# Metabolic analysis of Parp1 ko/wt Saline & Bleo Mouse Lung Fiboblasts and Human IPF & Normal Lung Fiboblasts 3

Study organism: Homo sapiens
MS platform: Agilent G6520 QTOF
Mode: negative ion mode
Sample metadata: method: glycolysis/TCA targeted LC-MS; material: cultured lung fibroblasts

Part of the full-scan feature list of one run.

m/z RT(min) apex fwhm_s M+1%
281.249 8.32 1.3e3 18 -
223.020 8.32 1.2e3 62 -
1036.059 8.32 8.5e2 33 -
593.979 8.32 7.8e2 8 -
419.220 8.32 7.4e2 21 -
151.047 8.32 6.3e2 12 -
137.027 8.33 5.7e2 13 -
676.888 8.33 5.6e2 14 -
785.515 8.35 1.4e3 21 -
154.945 8.35 1.2e3 146 -
170.081 8.35 8.2e2 11 -
241.088 8.35 7.5e2 14 -
383.242 8.37 1.2e3 15 -
693.974 8.37 8.4e2 11 -
599.319 8.37 6.5e2 19 -
187.099 8.38 9.2e2 12 -
301.158 8.40 1.3e3 20 -
172.105 8.40 8.7e2 14 -
315.057 8.41 8.5e2 8 -
113.021 8.41 5.8e2 8 -
116.072 8.43 1.0e3 24 -
372.061 8.43 7.0e2 13 -
265.145 8.43 6.3e2 18 -
815.555 8.43 6.3e2 18 -
968.992 8.43 5.6e2 9 -
772.515 8.45 1.1e3 22 -
199.169 8.46 8.0e2 22 -
763.522 8.46 6.3e2 29 -
173.084 8.46 5.8e2 7 -
165.054 8.48 1.3e3 28 -
263.055 8.48 8.7e2 15 -
323.109 8.48 7.7e2 14 -
357.928 8.48 7.3e2 60 -
130.054 8.48 6.3e2 5 -
183.101 8.50 7.9e2 24 -
316.063 8.50 5.5e2 7 -
177.040 8.51 8.1e2 13 -
293.177 8.51 7.2e2 31 -
200.001 8.51 6.1e2 8 -
299.000 8.53 1.1e3 28 -
